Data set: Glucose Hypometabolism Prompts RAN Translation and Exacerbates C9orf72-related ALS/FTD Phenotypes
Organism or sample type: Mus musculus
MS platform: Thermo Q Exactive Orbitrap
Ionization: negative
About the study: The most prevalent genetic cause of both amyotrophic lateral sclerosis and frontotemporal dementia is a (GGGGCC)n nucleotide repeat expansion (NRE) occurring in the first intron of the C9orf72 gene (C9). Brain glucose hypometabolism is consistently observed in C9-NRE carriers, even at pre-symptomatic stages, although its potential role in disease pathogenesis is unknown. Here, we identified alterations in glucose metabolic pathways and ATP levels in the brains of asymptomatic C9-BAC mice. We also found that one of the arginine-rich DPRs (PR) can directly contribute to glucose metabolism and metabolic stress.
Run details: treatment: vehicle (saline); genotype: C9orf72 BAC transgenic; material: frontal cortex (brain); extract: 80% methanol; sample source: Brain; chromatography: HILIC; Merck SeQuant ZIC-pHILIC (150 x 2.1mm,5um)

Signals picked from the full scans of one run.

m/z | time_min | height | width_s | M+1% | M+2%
159.066 | 10.07 | 7.6e4 | 56 | - | -
404.104 | 10.07 | 7.4e4 | 6 | - | -
357.067 | 10.07 | 7.4e4 | 5 | - | -
533.136 | 10.07 | 7.2e4 | 7 | - | -
132.868 | 10.07 | 6.1e4 | 15 | - | -
98.967 | 10.07 | 6.0e4 | 13 | - | -
140.071 | 10.07 | 5.7e4 | 30 | - | -
280.104 | 10.07 | 5.4e4 | 11 | - | -
202.072 | 10.07 | 5.0e4 | 8 | - | -
304.071 | 10.07 | 4.5e4 | 6 | - | -
87.020 | 10.07 | 4.2e4 | 32 | - | -
531.120 | 10.07 | 4.1e4 | 6 | - | -
215.056 | 10.07 | 3.2e4 | 23 | - | -
370.058 | 10.07 | 3.0e4 | 5 | - | -
298.972 | 10.09 | 1.2e5 | 6 | - | -
365.135 | 10.09 | 1.0e5 | 12 | - | -
216.087 | 10.09 | 9.7e4 | 8 | - | -
174.088 | 10.09 | 8.9e4 | 10 | - | -
372.970 | 10.09 | 8.9e4 | 13 | - | -
336.105 | 10.09 | 8.7e4 | 10 | - | -
151.061 | 10.09 | 6.9e4 | 30 | - | -
439.055 | 10.09 | 6.2e4 | 5 | - | -
490.149 | 10.09 | 5.3e4 | 4 | - | -
218.078 | 10.09 | 4.4e4 | 7 | - | -
460.109 | 10.09 | 3.9e4 | 7 | - | -
591.138 | 10.09 | 3.8e4 | 9 | - | -
188.104 | 10.09 | 2.6e4 | 5 | - | -
165.055 | 10.09 | 2.3e4 | 16 | - | -
487.178 | 10.11 | 2.4e5 | 10 | 20 | -
156.001 | 10.11 | 2.0e5 | 124 | - | -
191.056 | 10.11 | 1.8e5 | 11 | - | -
166.044 | 10.11 | 1.4e5 | 17 | - | -
245.114 | 10.11 | 1.3e5 | 8 | - | -
279.077 | 10.11 | 8.2e4 | 8 | - | -
396.018 | 10.11 | 6.9e4 | 6 | - | -
346.991 | 10.11 | 6.8e4 | 7 | - | -
201.077 | 10.11 | 4.2e4 | 35 | - | -
505.106 | 10.11 | 4.0e4 | 6 | - | -
189.077 | 10.11 | 3.9e4 | 51 | - | -
190.072 | 10.11 | 3.3e4 | 6 | - | -
185.045 | 10.11 | 3.1e4 | 64 | - | -
211.001 | 10.13 | 2.2e5 | 11 | - | -
315.050 | 10.13 | 8.2e4 | 8 | - | -
269.014 | 10.13 | 7.3e4 | 5 | - | -
257.078 | 10.13 | 7.0e4 | 13 | - | -
771.063 | 10.13 | 6.4e4 | 14 | - | -
166.013 | 10.13 | 4.6e4 | 4 | - | -
237.040 | 10.13 | 3.9e4 | 5 | - | -
303.051 | 10.13 | 2.7e4 | 5 | - | -
221.984 | 10.13 | 2.3e4 | 7 | - | -
181.038 | 10.15 | 1.1e5 | 6 | - | -
108.045 | 10.15 | 6.1e4 | 75 | - | -
300.020 | 10.15 | 6.1e4 | 11 | - | -
123.056 | 10.15 | 5.8e4 | 126 | - | -
279.053 | 10.15 | 5.0e4 | 5 | - | -
119.025 | 10.15 | 4.8e4 | 9 | - | -
307.067 | 10.17 | 8.5e4 | 8 | - | -
167.044 | 10.17 | 7.4e4 | 13 | - | -
243.038 | 10.17 | 6.5e4 | 8 | - | -
170.997 | 10.19 | 2.9e5 | 30 | - | -
125.035 | 10.19 | 2.5e5 | 14 | - | -
122.025 | 10.19 | 2.0e5 | 18 | - | -
136.991 | 10.19 | 1.7e5 | 120 | - | -
103.004 | 10.19 | 1.1e5 | 14 | - | -
118.918 | 10.19 | 9.9e4 | 7 | - | -
101.072 | 10.19 | 8.5e4 | 14 | - | -
811.587 | 10.19 | 8.2e4 | 5 | - | -
308.032 | 10.19 | 6.6e4 | 7 | - | -
188.056 | 10.19 | 6.4e4 | 17 | - | -
106.981 | 10.21 | 1.1e5 | 13 | - | -
144.823 | 10.21 | 1.1e5 | 12 | - | -
646.048 | 10.21 | 9.2e4 | 22 | - | -
151.040 | 10.21 | 8.3e4 | 194 | - | -
135.045 | 10.21 | 8.2e4 | 146 | - | -
812.587 | 10.21 | 7.1e4 | 5 | - | -
521.033 | 10.23 | 1.7e5 | 20 | - | -
145.302 | 10.23 | 8.8e4 | 8 | - | -
140.035 | 10.23 | 8.4e4 | 153 | - | -
293.997 | 10.23 | 7.8e4 | 11 | - | -
936.602 | 10.23 | 7.5e4 | 8 | - | -
127.000 | 10.23 | 6.9e4 | 12 | - | -
874.597 | 10.23 | 4.2e4 | 12 | - | -
205.072 | 10.25 | 1.9e5 | 12 | - | -
999.108 | 10.25 | 1.5e5 | 5 | - | -
128.007 | 10.25 | 9.2e4 | 11 | - | -
520.105 | 10.25 | 3.4e4 | 11 | - | -
391.021 | 10.25 | 3.1e4 | 15 | - | -
84.045 | 10.27 | 3.5e5 | 12 | - | -
250.020 | 10.27 | 3.0e5 | 12 | - | -
123.020 | 10.27 | 1.8e5 | 30 | - | -
273.000 | 10.27 | 1.0e5 | 7 | - | -
281.996 | 10.27 | 7.3e4 | 8 | - | -
253.013 | 10.27 | 7.3e4 | 7 | - | -
376.032 | 10.27 | 4.0e4 | 12 | - | -
404.057 | 10.29 | 9.3e4 | 13 | - | -
97.041 | 10.29 | 2.8e4 | 22 | - | -
382.075 | 10.31 | 1.5e5 | 11 | - | -
126.019 | 10.31 | 1.1e5 | 60 | - | -
286.978 | 10.31 | 9.4e4 | 17 | - | -
507.089 | 10.31 | 9.3e4 | 11 | - | -
